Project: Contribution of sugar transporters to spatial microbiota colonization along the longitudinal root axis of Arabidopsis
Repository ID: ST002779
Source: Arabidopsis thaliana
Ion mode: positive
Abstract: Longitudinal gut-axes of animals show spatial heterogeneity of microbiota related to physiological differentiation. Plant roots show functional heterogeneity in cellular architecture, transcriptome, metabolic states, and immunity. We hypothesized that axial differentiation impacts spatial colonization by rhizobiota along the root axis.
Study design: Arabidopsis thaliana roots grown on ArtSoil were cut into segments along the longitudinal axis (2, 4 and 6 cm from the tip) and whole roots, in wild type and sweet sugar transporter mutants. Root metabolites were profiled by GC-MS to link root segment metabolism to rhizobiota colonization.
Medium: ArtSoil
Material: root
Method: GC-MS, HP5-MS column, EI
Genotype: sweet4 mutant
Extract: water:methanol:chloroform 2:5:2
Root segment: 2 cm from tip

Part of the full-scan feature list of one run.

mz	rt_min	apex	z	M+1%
270.0	14.59	2.0e3	-	-
290.1	14.59	1.9e3	-	-
269.0	14.59	1.7e3	-	-
340.0	14.59	1.7e3	-	-
203.1	14.59	1.2e4	-	-
318.1	14.59	1.1e4	-	-
288.1	14.59	1.1e4	-	-
86.0	14.59	1.0e4	-	-
260.1	14.59	9.7e3	-	-
215.1	14.59	9.3e3	-	-
175.0	14.59	9.2e3	-	-
84.0	14.59	8.3e3	-	-
315.1	14.59	8.0e3	-	-
231.1	14.59	7.4e3	-	-
329.1	14.59	7.1e3	-	-
200.1	14.59	7.0e3	-	-
229.1	14.59	6.9e3	-	-
257.1	14.59	6.7e3	-	-
70.0	14.59	6.6e3	-	-
303.1	14.59	6.5e3	-	-
230.1	14.59	6.1e3	-	-
85.0	14.59	6.0e3	-	-
199.0	14.59	5.4e3	-	-
141.0	14.59	5.3e3	-	-
155.0	14.59	5.3e3	-	-
114.0	14.59	5.2e3	-	-
285.1	14.59	4.7e3	-	-
144.0	14.59	4.5e3	-	-
71.0	14.59	4.1e3	-	-
228.0	14.59	4.0e3	-	-
214.1	14.59	3.9e3	-	-
156.0	14.59	3.6e3	-	-
185.0	14.59	3.4e3	-	-
241.0	14.59	3.2e3	-	-
61.0	14.59	3.0e3	-	-
341.1	14.59	2.9e3	-	-
176.0	14.59	2.8e3	-	-
232.0	14.59	2.8e3	-	-
304.1	14.59	2.6e3	-	-
286.0	14.59	2.5e3	-	-
98.0	14.59	2.2e3	-	-
256.0	14.59	2.1e3	-	-
88.0	14.59	2.1e3	-	-
240.0	14.59	1.8e3	-	-
284.1	14.59	1.7e3	-	-
343.0	14.59	1.6e3	-	-
287.0	14.59	1.6e3	-	-
299.1	14.59	1.5e3	-	-
186.1	14.60	9.5e3	-	-
302.1	14.60	9.1e3	-	-
314.1	14.60	6.2e3	-	-
216.1	14.60	5.6e3	-	-
198.0	14.60	5.0e3	-	-
289.1	14.60	4.4e3	-	-
213.0	14.60	3.4e3	-	-
170.0	14.60	2.8e3	-	-
272.0	14.60	2.4e3	-	-
111.0	14.60	1.8e3	-	-
168.0	14.60	1.8e3	-	-
64.0	14.60	1.5e3	-	-
342.1	14.60	1.4e3	-	-
445.3	14.60	2.5e3	-	-
277.1	14.61	1.1e4	1	30
364.2	14.61	7.2e3	-	-
505.2	14.64	2.7e3	1	33
403.2	14.64	9.7e3	1	38
503.3	14.64	8.5e3	1	52
402.1	14.64	1.7e3	-	-
160.0	14.65	2.2e3	-	-
422.2	14.67	1.5e3	-	-
206.1	14.68	1.1e4	-	-
203.1	14.68	3.4e3	-	-
169.0	14.68	2.0e3	-	-
236.0	14.68	1.4e3	1	26
218.1	14.68	1.0e4	-	-
231.0	14.68	4.2e3	-	-
435.2	14.68	2.1e3	1	38
361.1	14.68	1.3e3	-	-
345.1	14.68	1.9e3	1	39
295.1	14.70	2.5e3	1	25
241.1	14.72	3.1e3	-	-
273.1	14.74	1.9e3	-	-
142.0	14.74	1.1e4	-	-
61.0	14.74	4.0e3	-	-
466.3	14.75	1.1e4	1	40
245.1	14.75	9.6e3	-	-
279.1	14.75	9.4e3	1	27
235.1	14.75	7.2e3	-	-
242.1	14.75	7.0e3	-	-
331.1	14.75	6.9e3	-	-
358.2	14.75	6.2e3	-	-
82.0	14.75	6.0e3	-	-
87.0	14.75	5.8e3	-	-
88.0	14.75	5.5e3	-	-
188.1	14.75	5.4e3	-	-
144.1	14.75	5.3e3	-	-
170.0	14.75	4.9e3	-	-
151.0	14.75	4.8e3	-	-
141.0	14.75	4.7e3	-	-
70.0	14.75	4.2e3	-	-
168.1	14.75	4.2e3	-	-
152.0	14.75	3.2e3	-	-
359.1	14.75	3.0e3	-	-
154.0	14.75	2.9e3	-	-
185.0	14.75	2.7e3	-	-
140.0	14.75	2.3e3	-	-
328.1	14.75	2.2e3	-	-
236.1	14.75	2.2e3	-	-
393.1	14.75	2.2e3	-	-
335.1	14.75	2.1e3	-	-
81.0	14.75	2.1e3	-	-
68.0	14.75	1.9e3	-	-
96.0	14.75	1.8e3	-	-
347.1	14.75	1.8e3	-	-
420.2	14.75	1.8e3	-	-
363.1	14.75	1.7e3	-	-
249.0	14.75	1.7e3	-	-
284.0	14.75	1.4e3	-	-
332.1	14.75	1.2e4	-	-
243.1	14.75	1.2e4	-	-
202.1	14.75	1.2e4	-	-
215.1	14.75	1.2e4	-	-
344.2	14.75	1.1e4	-	-
116.0	14.75	1.1e4	-	-
115.0	14.75	1.1e4	-	-
366.2	14.75	1.1e4	1	39
128.1	14.75	1.0e4	-	-
302.1	14.75	9.6e3	-	-
464.3	14.75	9.4e3	1	43
132.0	14.75	9.3e3	-	-
247.1	14.75	8.4e3	-	-
333.1	14.75	8.4e3	-	-
256.1	14.75	8.3e3	-	-
270.1	14.75	8.3e3	-	-
265.1	14.75	7.6e3	1	29
268.1	14.75	7.4e3	-	-
169.0	14.75	6.7e3	-	-
228.1	14.75	6.6e3	-	-
113.0	14.75	6.5e3	-	-
345.1	14.75	6.5e3	-	-
99.0	14.75	5.7e3	-	-
86.0	14.75	5.6e3	-	-
330.1	14.75	5.3e3	-	-
304.1	14.75	5.2e3	-	-
260.1	14.75	5.2e3	-	-
259.1	14.75	5.0e3	-	-
334.1	14.75	5.0e3	-	-
214.1	14.75	4.9e3	-	-
187.0	14.75	4.8e3	-	-
85.0	14.75	4.6e3	-	-
209.1	14.75	4.6e3	-	-
67.0	14.75	4.6e3	-	-
240.1	14.75	4.5e3	-	-
336.1	14.75	4.4e3	1	28
448.2	14.75	4.3e3	1	44
432.2	14.75	4.2e3	-	-
303.1	14.75	4.2e3	-	-
261.1	14.75	3.9e3	-	-
290.1	14.75	3.8e3	-	-
248.0	14.75	3.8e3	-	-
155.0	14.75	3.7e3	-	-
176.0	14.75	3.6e3	-	-
422.2	14.75	3.5e3	1	43
316.1	14.75	3.4e3	-	-
389.2	14.75	3.2e3	-	-
97.0	14.75	3.2e3	-	-
433.2	14.75	3.1e3	-	-
257.1	14.75	3.0e3	-	-
196.0	14.75	3.0e3	-	-
271.1	14.75	2.9e3	-	-
198.0	14.75	2.9e3	-	-
434.2	14.75	2.9e3	1	35
112.0	14.75	2.8e3	-	-
111.0	14.75	2.7e3	-	-
180.0	14.75	2.6e3	-	-
360.1	14.75	2.5e3	1	40
98.0	14.75	2.4e3	-	-
254.1	14.75	2.2e3	-	-
258.0	14.75	2.0e3	-	-
315.1	14.75	1.9e3	-	-
182.0	14.75	1.8e3	-	-
351.1	14.75	1.6e3	-	-
523.2	14.75	1.5e3	-	-
237.0	14.75	1.5e3	-	-
348.1	14.75	1.5e3	-	-
381.1	14.75	1.4e3	1	39
450.2	14.75	1.4e3	1	44
153.0	14.75	1.4e3	-	-
390.2	14.75	6.2e3	1	39
200.0	14.75	4.8e3	-	-
346.1	14.75	3.3e3	-	-
342.1	14.75	3.0e3	-	-
554.3	14.75	2.9e3	-	-
286.1	14.75	2.7e3	-	-
350.1	14.75	2.0e3	-	-
272.1	14.75	1.9e3	-	-
480.2	14.75	1.9e3	-	-
555.3	14.75	1.9e3	1	49
314.1	14.75	1.6e3	-	-
379.1	14.75	1.6e3	-	-
